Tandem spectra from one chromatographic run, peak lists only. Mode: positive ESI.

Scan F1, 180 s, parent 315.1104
BEGIN PEAKS
(129.0561 15)
(165.1616 37)
(173.1474 17)
(187.1895 62)
(197.1409 19)
(209.1346 66)
(216.1685 25)
(233.0923 52)
(248.9518 17)
(255.2078 38)
(256.2429 33)
(257.2277 62)
(273.2666 29)
(279.1952 34)
(280.0958 21)
(283.2072 39)
(297.1338 100)
(298.1764 17)
END PEAKS

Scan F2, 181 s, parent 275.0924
BEGIN PEAKS
(125.0572 28)
(128.9534 100)
(173.0241 6)
(234.9178 14)
(275.0917 4)
END PEAKS

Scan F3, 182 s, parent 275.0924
BEGIN PEAKS
(97.1258 5)
(109.1269 4)
(125.0882 100)
(157.1852 6)
(173.1291 14)
(175.1096 5)
(183.0094 4)
(201.1042 3)
(215.2424 5)
(216.2209 7)
(221.1205 5)
(229.8625 4)
(230.9881 3)
(257.1762 15)
(258.1870 27)
END PEAKS

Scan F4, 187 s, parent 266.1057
BEGIN PEAKS
(108.0103 17)
(127.1050 15)
(140.0103 46)
(145.0334 17)
(164.1296 12)
(166.1669 64)
(167.1398 18)
(176.2189 28)
(181.1840 100)
(194.2223 60)
(206.1832 33)
(207.1345 61)
(209.0626 15)
(225.2275 21)
(241.0165 12)
(247.2299 26)
(248.3018 69)
(249.1316 100)
END PEAKS

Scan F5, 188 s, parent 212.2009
BEGIN PEAKS
(143.0927 7)
(151.1550 31)
(152.1754 15)
(177.1707 9)
(180.1158 4)
(194.2413 100)
END PEAKS

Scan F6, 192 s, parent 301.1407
BEGIN PEAKS
(128.9760 10)
(161.0115 9)
(180.1658 7)
(187.1652 16)
(191.1280 13)
(219.0728 30)
(228.9774 7)
(240.1992 100)
(240.9738 24)
(242.8871 35)
(245.7676 26)
(255.1308 20)
(261.8447 8)
(269.1891 9)
(271.1957 13)
(272.1940 9)
(283.1347 96)
(283.7918 13)
END PEAKS

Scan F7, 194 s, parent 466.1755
BEGIN PEAKS
(371.2106 3)
(380.9466 16)
(382.9610 6)
(384.9721 13)
(405.8587 3)
(407.6941 11)
(408.6947 10)
(410.1460 11)
(411.1565 6)
(421.9223 8)
(425.1197 7)
(426.1658 3)
(448.2397 24)
(449.1436 100)
(450.4810 3)
(456.7358 3)
END PEAKS

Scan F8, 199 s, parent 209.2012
BEGIN PEAKS
(97.1173 3)
(127.1280 5)
(135.1781 4)
(139.1229 33)
(149.0089 52)
(150.0295 3)
(153.2022 6)
(163.1194 4)
(166.0619 3)
(167.0478 11)
(181.1033 8)
(182.1663 25)
(191.1714 100)
END PEAKS

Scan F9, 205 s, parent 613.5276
BEGIN PEAKS
(140.0768 3)
(357.1061 4)
(362.3614 9)
(424.1874 4)
(474.5037 83)
(475.4558 14)
(500.4430 12)
(501.4259 100)
(502.4576 16)
(529.2615 6)
(531.1646 5)
(537.3856 5)
(553.1076 7)
(556.1497 7)
(569.4469 4)
(595.1296 7)
(596.2245 6)
END PEAKS

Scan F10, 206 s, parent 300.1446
BEGIN PEAKS
(107.0101 5)
(139.0655 6)
(157.1772 12)
(187.1794 13)
(194.0676 48)
(200.1155 8)
(210.1062 6)
(213.2202 11)
(218.9702 16)
(224.1763 6)
(229.0471 7)
(230.1678 7)
(241.0871 16)
(242.1685 16)
(259.0121 24)
(264.1631 23)
(282.2862 80)
(283.2199 100)
END PEAKS

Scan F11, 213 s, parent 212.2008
BEGIN PEAKS
(58.9014 7)
(100.1182 10)
(123.9716 4)
(126.0347 4)
(127.0388 4)
(140.1581 7)
(141.1875 12)
(153.1485 100)
(154.1567 21)
(170.1758 10)
(176.2028 6)
(177.1627 7)
(194.1440 71)
END PEAKS

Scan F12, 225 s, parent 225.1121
BEGIN PEAKS
(70.8781 4)
(81.1018 57)
(97.1208 10)
(105.0622 3)
(109.1476 10)
(111.1080 11)
(123.0988 16)
(140.9823 4)
(150.9995 4)
(153.0267 100)
(164.9954 19)
(167.1426 8)
(179.1470 34)
(207.2103 75)
(208.1726 37)
END PEAKS

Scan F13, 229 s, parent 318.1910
BEGIN PEAKS
(113.0439 17)
(209.0654 4)
(260.1232 7)
(291.1647 3)
(300.3167 18)
(301.1556 100)
END PEAKS

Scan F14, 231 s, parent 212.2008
BEGIN PEAKS
(58.0735 11)
(95.1177 4)
(100.1344 6)
(111.0537 4)
(112.0062 5)
(125.0049 5)
(126.0500 3)
(136.1006 8)
(151.0887 4)
(153.1506 100)
(154.2037 12)
(155.1724 5)
(159.1657 11)
(166.1625 7)
(171.0926 17)
(177.2159 9)
(178.1865 7)
(194.1280 38)
END PEAKS

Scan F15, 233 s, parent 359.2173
BEGIN PEAKS
(201.1010 8)
(203.2575 27)
(223.2701 8)
(234.1388 22)
(239.0307 12)
(270.2583 6)
(274.9323 19)
(298.9634 23)
(299.7775 8)
(301.0560 54)
(302.0118 12)
(302.9717 9)
(313.3318 17)
(315.0235 12)
(317.0885 8)
(341.2152 100)
(342.1151 24)
(343.9597 18)
END PEAKS

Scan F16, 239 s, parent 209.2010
BEGIN PEAKS
(135.1747 17)
(137.0522 7)
(139.1337 36)
(149.1315 57)
(151.0793 13)
(153.1779 12)
(167.0490 24)
(182.2082 29)
(191.0721 100)
(192.1242 9)
END PEAKS

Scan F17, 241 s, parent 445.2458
BEGIN PEAKS
(155.2040 4)
(253.1234 3)
(255.1092 3)
(305.1173 4)
(325.2196 3)
(341.0771 6)
(360.2265 4)
(360.9689 6)
(363.1466 11)
(363.9313 4)
(385.0762 5)
(387.1987 20)
(401.1203 6)
(402.8096 4)
(404.6856 4)
(426.9147 17)
(429.1157 100)
(436.9081 8)
END PEAKS

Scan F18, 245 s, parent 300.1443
BEGIN PEAKS
(155.1629 5)
(187.0687 7)
(199.1649 15)
(200.0495 6)
(217.9781 9)
(230.1879 11)
(231.1422 17)
(237.2395 10)
(238.2046 10)
(239.0171 9)
(240.9506 32)
(242.1559 16)
(243.0739 23)
(244.2350 9)
(259.0485 39)
(277.0751 11)
(283.2395 100)
(284.1986 8)
END PEAKS

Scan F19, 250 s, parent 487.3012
BEGIN PEAKS
(304.2955 11)
(357.3282 12)
(369.1275 14)
(370.7205 16)
(371.3264 28)
(385.4648 12)
(389.1644 13)
(401.8049 15)
(405.0909 32)
(406.0309 13)
(413.3815 15)
(429.1312 100)
(431.3483 12)
(432.0753 12)
(435.1737 12)
(443.0967 42)
(451.0623 38)
(469.2298 53)
END PEAKS

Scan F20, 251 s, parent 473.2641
BEGIN PEAKS
(255.1855 6)
(357.0700 12)
(371.2297 12)
(377.1306 6)
(388.9015 8)
(391.1654 11)
(413.1463 22)
(414.4247 31)
(415.1128 52)
(417.2349 100)
(418.2147 6)
(428.7780 7)
(432.0939 12)
(434.8181 8)
(436.7932 14)
(447.3387 6)
(455.0599 33)
(456.2612 14)
END PEAKS

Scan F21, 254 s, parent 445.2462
BEGIN PEAKS
(359.7745 5)
(360.8601 6)
(362.8903 11)
(373.1909 5)
(383.7584 4)
(384.9205 14)
(385.9874 4)
(387.1078 28)
(401.0728 6)
(409.1873 4)
(426.9910 10)
(428.1468 7)
(429.1146 100)
(437.3037 5)
END PEAKS

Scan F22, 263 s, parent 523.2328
BEGIN PEAKS
(395.3902 4)
(438.2326 5)
(441.0138 5)
(447.0284 8)
(447.6996 5)
(463.0979 14)
(464.3038 16)
(465.2126 100)
(466.2129 4)
(478.9194 14)
(481.2007 5)
(484.0748 6)
(496.9587 5)
(504.5071 7)
(505.3230 15)
(506.3756 8)
(514.9719 5)
(517.7747 5)
END PEAKS

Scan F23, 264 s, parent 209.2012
BEGIN PEAKS
(100.1284 5)
(110.1240 5)
(134.8521 13)
(139.1443 56)
(148.9805 66)
(151.0758 8)
(163.1264 7)
(165.9987 4)
(167.1226 30)
(167.9355 4)
(173.1666 7)
(176.9064 4)
(181.1987 5)
(182.1833 27)
(191.0621 100)
(192.1190 9)
END PEAKS

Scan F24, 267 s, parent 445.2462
BEGIN PEAKS
(334.1862 5)
(341.0509 5)
(355.2622 6)
(360.0887 5)
(360.8351 4)
(362.9979 20)
(364.0129 5)
(384.7072 15)
(385.3462 6)
(386.0762 9)
(387.0992 28)
(387.8777 7)
(389.0356 4)
(400.9075 7)
(427.2912 32)
(428.2993 23)
(429.1442 100)
(437.0385 15)
END PEAKS

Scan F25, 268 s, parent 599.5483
BEGIN PEAKS
(140.1047 6)
(348.3720 5)
(460.4164 63)
(461.4934 6)
(486.4982 13)
(487.4506 100)
(488.4116 8)
END PEAKS

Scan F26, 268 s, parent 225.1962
BEGIN PEAKS
(100.1117 5)
(105.0334 2)
(165.0697 7)
(166.9573 21)
(184.8887 2)
(184.9678 1)
(197.0960 32)
(225.1962 100)
END PEAKS

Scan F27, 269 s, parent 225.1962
BEGIN PEAKS
(97.1363 17)
(100.1393 65)
(111.0511 9)
(113.0887 13)
(139.1607 17)
(151.0869 15)
(153.9040 4)
(166.1764 38)
(169.2207 18)
(182.2128 11)
(187.1455 4)
(207.2212 100)
(208.2184 87)
END PEAKS

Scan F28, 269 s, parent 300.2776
BEGIN PEAKS
(140.1433 30)
(263.7331 15)
(291.7644 1)
(300.2775 100)
END PEAKS

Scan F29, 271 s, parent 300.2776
BEGIN PEAKS
(140.1150 100)
(141.1829 12)
(244.1748 6)
(259.1239 3)
(263.8830 54)
(282.1337 4)
(283.1341 5)
(291.9783 13)
END PEAKS

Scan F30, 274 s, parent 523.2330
BEGIN PEAKS
(383.0642 5)
(385.3365 8)
(425.2576 4)
(438.4203 4)
(440.9162 10)
(447.4611 22)
(461.1021 3)
(463.2325 13)
(465.1455 100)
(465.9789 4)
(475.3973 9)
(477.3584 4)
(479.0241 14)
(479.8074 3)
(498.0186 5)
(505.1624 10)
(506.2010 4)
(512.1172 5)
END PEAKS

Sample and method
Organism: Homo sapiens
Mass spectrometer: LTQ Orbitrap Velos
Material: cultured cells (lipid extract)
Treatment: Zika virus infection
Time: 24 h post infection
Strain: Huh7 cell line
Method: positive ion mode lipidomics, LC-MS/MS
Project: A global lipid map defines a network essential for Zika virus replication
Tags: lipidomics, Zika virus
